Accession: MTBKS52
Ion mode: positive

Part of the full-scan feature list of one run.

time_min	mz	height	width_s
17.17	573.509	2.6e1	9
17.17	643.591	1.9e1	5
17.17	158.961	1.9e1	7
17.17	616.571	4.0e1	5
17.17	644.605	3.7e1	4
17.17	624.626	3.3e1	3
17.17	555.575	2.0e1	4
17.17	149.932	1.6e1	5
17.17	170.094	1.1e1	6
17.17	197.976	1.0e1	5
17.17	442.298	9.1e0	6
17.18	646.617	4.0e1	4
17.18	698.660	1.9e1	4
17.18	124.086	1.4e1	14
17.18	364.351	1.0e1	4
17.18	479.439	1.0e1	4
17.19	595.603	4.2e1	3
17.19	619.595	3.5e1	5
17.19	217.107	3.0e1	10
17.19	674.640	2.9e1	4
17.19	685.207	2.6e1	6
17.19	587.521	2.5e1	3
17.19	536.171	9.1e0	9
17.20	732.713	2.7e1	6
17.20	421.337	2.2e1	6
17.20	747.553	2.1e1	3
17.20	722.697	1.8e1	5
17.21	540.533	3.7e1	7
17.21	647.619	2.6e1	4
17.21	539.533	2.5e1	5
17.21	107.967	5.1e0	3
17.22	582.575	4.2e1	4
17.22	422.372	1.7e1	4
17.22	715.200	1.1e1	6
17.22	136.022	1.1e1	10
17.23	182.191	4.3e1	14
17.23	129.988	2.2e1	13
17.23	585.517	1.7e1	4
17.23	149.937	1.6e1	6
17.23	712.227	1.0e1	5
17.23	265.968	3.1e1	7
17.23	631.594	3.0e1	3
17.23	591.548	2.9e1	6
17.23	391.297	2.6e1	4
17.23	438.381	1.5e1	4
17.23	304.974	1.2e1	4
17.24	574.529	3.4e1	6
17.24	536.509	2.9e1	4
17.24	547.499	2.1e1	7
17.24	408.373	2.0e1	5
17.25	614.536	4.3e1	5
17.25	146.983	4.0e1	19
17.25	487.366	3.8e1	15
17.25	605.578	3.8e1	12
17.25	413.272	3.3e1	5
17.25	676.674	3.1e1	5
17.25	600.552	2.5e1	7
17.25	561.519	2.3e1	4
17.25	488.381	2.2e1	6
17.25	516.450	1.4e1	4
17.25	742.704	1.2e1	4
17.26	538.529	4.2e1	4
17.26	565.552	3.3e1	15
17.26	702.672	3.2e1	4
17.26	649.634	3.2e1	5
17.26	521.488	1.7e1	3
17.26	326.874	1.4e1	4
17.27	536.522	3.5e1	4
17.27	628.567	3.3e1	14
17.27	662.669	3.2e1	3
17.27	226.952	3.1e1	4
17.27	575.419	2.5e1	6
17.27	534.480	1.8e1	3
17.27	719.723	1.6e1	7
17.27	733.748	1.1e1	4
17.28	670.625	2.6e1	9
17.28	679.655	2.6e1	3
17.28	676.658	3.5e1	6
17.28	532.486	2.7e1	8
17.28	493.451	1.2e1	6
17.29	630.580	3.7e1	3
17.29	548.509	3.6e1	10
17.29	576.553	3.6e1	5
17.29	562.538	3.3e1	7
17.29	640.623	2.6e1	4
17.29	265.967	2.2e1	3
17.29	102.092	2.0e1	5
17.29	519.459	1.4e1	6
17.30	694.659	2.7e1	5
17.30	569.590	2.1e1	4
17.30	215.123	1.9e1	5
17.31	690.664	3.5e1	8
17.31	601.537	3.1e1	5
17.31	482.423	2.6e1	4
17.31	391.290	2.0e1	6
17.31	762.750	1.1e1	6
17.32	554.555	3.3e1	6
17.32	630.589	3.3e1	9
17.32	158.966	3.1e1	8
17.32	678.684	2.8e1	3
17.32	496.482	2.3e1	4
17.32	129.991	2.0e1	22
17.32	555.565	1.9e1	3
17.32	479.439	9.1e0	6
17.32	157.083	8.1e0	5
17.33	660.648	3.9e1	5
17.33	355.279	3.5e1	9
17.33	658.608	2.7e1	5
17.33	659.591	2.2e1	4
17.33	452.399	1.4e1	5
17.33	697.664	1.3e1	5
17.34	636.637	4.2e1	3
17.34	480.452	1.2e1	7
17.34	581.577	3.7e1	13
17.34	520.478	2.2e1	7
17.34	675.659	2.0e1	5
17.34	517.447	1.4e1	4
17.35	536.512	3.0e1	10
17.35	567.565	2.6e1	14
17.35	619.431	1.7e1	4
17.35	171.145	1.3e1	5
17.35	569.483	9.1e0	5
17.36	619.575	3.4e1	5
17.36	655.581	2.1e1	4
17.36	173.081	1.2e1	5
17.37	554.563	3.5e1	7
17.37	577.544	3.3e1	5
17.37	631.593	2.6e1	5
17.37	665.688	2.3e1	6
17.37	532.482	1.8e1	3
17.37	111.021	8.1e0	7
17.38	413.268	3.4e1	11
17.39	598.505	2.0e1	4
17.39	691.671	1.7e1	3
17.39	438.381	1.6e1	4
17.39	430.925	1.1e1	4
17.39	527.420	1.0e1	3
17.39	582.587	3.9e1	4
17.39	226.956	3.8e1	6
17.39	658.631	3.2e1	6
17.39	217.109	3.0e1	11
17.39	649.632	2.2e1	4
17.39	507.464	1.5e1	4
17.39	506.487	1.3e1	4
17.40	568.588	3.7e1	4
17.40	562.530	3.6e1	3
17.40	526.541	3.6e1	6
17.40	676.675	3.6e1	5
17.40	522.495	3.1e1	6
17.40	589.545	2.4e1	7
17.40	679.680	2.1e1	6
17.40	444.343	2.1e1	3
17.40	102.095	1.3e1	6
17.41	593.568	3.1e1	5
17.41	644.606	2.9e1	5
17.41	627.554	2.4e1	6
17.41	585.509	1.7e1	4
17.41	408.372	1.5e1	4
17.42	591.552	3.7e1	5
17.42	579.552	3.1e1	5
17.42	571.477	1.8e1	3
17.43	565.556	3.3e1	5
17.43	642.575	3.1e1	3
17.43	532.491	2.2e1	4
17.43	659.617	2.2e1	4
17.43	484.481	1.7e1	5
17.43	619.450	1.5e1	5
17.43	105.956	1.3e1	5
17.43	136.025	1.2e1	7
17.43	757.698	7.1e0	3
17.44	623.627	3.2e1	6
17.44	615.552	3.0e1	3
17.44	617.583	2.8e1	3
17.44	567.553	2.4e1	7
17.44	777.557	1.2e1	5
17.45	566.570	4.4e1	4
17.45	550.528	4.1e1	10
17.45	660.645	3.5e1	4
17.45	698.653	1.9e1	7
17.45	771.468	4.1e1	3
17.45	656.604	2.9e1	7
17.45	647.606	2.9e1	9
17.45	682.630	2.5e1	4
17.45	700.656	2.0e1	4
17.45	611.520	1.4e1	5
17.46	560.497	2.5e1	5
17.46	149.933	1.5e1	14
17.46	697.629	1.2e1	4
17.47	568.579	4.3e1	3
17.47	576.540	4.1e1	5
17.47	654.582	3.3e1	4
17.47	581.580	3.0e1	9
17.48	664.672	4.1e1	3
17.48	182.192	3.9e1	6
17.48	443.333	3.1e1	3
17.48	718.692	2.3e1	6
17.49	215.123	2.7e1	3
17.49	171.152	6.1e0	3
17.50	616.578	4.1e1	13
17.50	574.530	3.1e1	11
17.50	613.537	2.9e1	4
17.50	629.581	2.1e1	9
17.50	452.420	9.1e0	5
17.50	540.545	3.8e1	10
17.50	147.936	1.8e1	5
17.50	466.445	1.2e1	5
17.50	750.528	1.0e1	3
17.51	660.635	4.1e1	4
17.51	607.582	3.7e1	4
17.51	563.530	3.3e1	3
17.51	617.577	3.2e1	5
17.51	600.550	2.8e1	10
17.51	673.639	2.2e1	3
17.52	674.652	3.9e1	6
17.52	534.494	2.8e1	8
17.52	631.601	2.3e1	4
17.52	535.495	2.3e1	5
17.52	730.689	2.1e1	3
17.52	718.670	1.9e1	5
17.52	526.438	1.8e1	5
17.52	505.431	1.3e1	7
17.52	112.114	1.3e1	7
17.52	470.455	1.1e1	7
17.53	595.593	3.5e1	5
17.53	661.658	2.2e1	7
17.53	698.615	2.1e1	4
17.53	560.509	2.1e1	3
17.53	250.189	1.5e1	4
17.53	511.507	1.3e1	4
17.53	102.094	1.2e1	6
17.53	675.532	1.0e1	4
17.53	102.071	9.3e0	9
17.54	630.580	3.6e1	3
17.54	637.637	2.7e1	4
17.54	672.637	2.6e1	6
17.54	683.601	1.8e1	4
17.54	355.280	1.7e1	9
17.54	124.089	1.2e1	6
17.55	512.522	2.5e1	7
17.56	624.641	4.3e1	4
17.56	658.615	3.4e1	4
17.56	536.519	3.4e1	7
17.56	215.128	2.7e1	11
17.56	577.550	2.6e1	4
17.56	574.515	2.3e1	4
17.56	518.468	1.3e1	4
17.56	331.209	1.2e1	5
17.56	565.539	3.3e1	8
17.56	601.529	3.2e1	3
17.56	629.567	3.0e1	4
17.56	633.613	2.8e1	3
17.56	537.508	2.0e1	6
17.56	406.338	1.8e1	5
17.56	543.452	1.5e1	6
17.56	359.244	1.1e1	13
17.57	607.599	3.3e1	4
17.57	520.495	1.7e1	4
17.57	515.440	8.1e0	6
17.58	553.537	3.2e1	8
17.58	551.531	2.7e1	9
17.58	217.109	2.1e1	4
17.58	768.720	9.1e0	3
17.59	690.681	3.0e1	5
17.59	706.705	2.2e1	3
17.59	519.463	1.6e1	5
17.60	102.089	2.5e1	7
17.60	713.627	1.4e1	4
17.61	564.556	3.5e1	5
17.61	684.620	2.7e1	5
17.61	399.309	1.8e1	5
17.61	501.851	8.6e0	5
17.61	467.109	4.2e1	3
17.61	129.987	3.1e1	4
17.61	621.622	2.9e1	5
17.61	589.543	2.6e1	5
17.63	273.169	4.1e1	7
17.63	603.548	3.1e1	5
17.63	686.655	2.4e1	5
17.63	530.457	1.2e1	3
17.63	1006.735	9.1e0	3
17.64	560.516	3.3e1	10
17.64	770.835	2.4e1	4
17.64	569.485	1.5e1	3
17.64	841.810	1.2e1	5
17.65	658.619	3.8e1	5
17.65	566.889	3.6e1	5
17.65	673.895	1.9e1	5
17.66	536.510	3.7e1	8
17.66	498.903	3.5e1	4
17.66	640.593	2.4e1	3
17.66	544.478	1.5e1	6
17.66	528.535	1.2e1	3
17.67	538.530	4.2e1	10
17.67	631.591	4.0e1	5
17.67	838.838	1.6e1	3
17.67	705.836	1.0e1	4
17.67	605.574	4.3e1	6
17.67	646.625	4.2e1	4
17.67	668.619	3.6e1	8
17.67	688.661	3.1e1	4
17.67	326.880	3.0e1	5
17.67	510.493	2.3e1	10
17.67	612.653	2.1e1	5
17.67	197.975	1.8e1	5
17.67	737.682	1.3e1	6
17.68	652.653	4.4e1	5
17.68	631.578	3.0e1	5
17.68	508.483	2.4e1	8
17.68	482.459	1.9e1	4
17.68	712.672	1.7e1	6
17.69	633.607	4.4e1	3
17.69	702.665	3.8e1	7
17.69	605.562	3.8e1	8
17.69	469.930	3.1e1	9
17.69	653.685	2.1e1	4
17.70	628.570	3.3e1	3
17.70	589.537	2.9e1	3
17.70	654.592	2.6e1	7
17.70	571.496	2.5e1	5
17.70	683.604	1.6e1	5
17.71	537.509	3.1e1	4
17.71	678.685	3.1e1	3
17.71	645.597	3.0e1	11
17.71	157.085	1.4e1	5
17.72	581.568	4.4e1	4
17.72	588.539	3.5e1	10
17.72	573.505	2.5e1	5
17.72	555.554	2.4e1	7
17.72	537.899	2.1e1	5
17.72	511.502	1.6e1	5
17.72	724.736	1.1e1	5
17.72	569.579	2.1e1	4
17.72	547.480	1.8e1	6
17.73	638.656	3.5e1	4
17.73	145.983	2.6e1	7
17.73	519.454	1.8e1	7
17.74	631.580	3.6e1	4
17.74	524.505	3.4e1	6
17.74	619.599	3.4e1	5
17.74	662.663	3.2e1	5
17.74	690.681	3.0e1	4
17.74	629.576	2.8e1	5
17.74	670.611	2.2e1	4
17.74	229.143	1.4e1	4
17.74	766.737	1.2e1	5
17.74	257.134	1.0e1	6
17.75	550.535	4.4e1	10
17.75	607.582	4.4e1	3
17.75	273.173	4.2e1	4
17.75	587.517	4.2e1	4
17.75	616.564	4.2e1	3
17.75	630.584	4.2e1	3
17.75	652.665	3.7e1	6
17.75	644.599	3.5e1	4
17.75	129.991	2.8e1	10
17.75	656.629	2.6e1	6
17.75	215.124	1.8e1	7
17.75	657.596	1.8e1	4
17.76	575.525	3.4e1	6
17.76	413.271	2.5e1	4
17.76	406.330	2.3e1	4
17.76	469.936	2.0e1	3
17.76	170.096	1.8e1	8
17.77	621.615	3.8e1	5
17.77	627.545	3.0e1	6
17.77	559.493	2.3e1	3
17.77	596.608	4.2e1	4
17.77	553.551	3.6e1	6
17.77	617.575	3.5e1	4
17.77	693.754	1.0e1	3
17.78	706.699	2.5e1	6
17.78	586.519	2.4e1	8
17.79	565.542	2.9e1	3
17.83	246.871	4.0e1	4
17.83	244.886	3.3e1	3
17.83	360.815	2.5e1	3
17.83	434.719	3.0e1	6
17.84	432.806	1.9e1	4
17.84	487.740	1.9e1	4
17.85	590.648	2.2e1	3
17.86	370.832	3.5e1	5
17.87	446.721	4.0e1	3
17.87	425.764	3.5e1	4
17.87	314.825	3.3e1	3
17.88	479.713	2.2e1	5
17.88	133.933	4.1e1	3
17.89	199.983	4.3e1	6
17.90	201.976	4.1e1	3
17.90	293.860	2.9e1	4
17.90	175.953	2.2e1	3
17.91	124.959	1.9e1	6
17.92	127.966	2.3e1	8
17.92	137.995	1.6e1	6
17.92	109.519	7.9e0	2
17.93	256.894	2.7e1	5
17.93	109.022	1.9e1	6
17.93	140.997	1.5e1	4
17.93	102.508	8.1e0	5
17.94	145.933	4.3e1	8
17.94	139.000	2.2e1	4
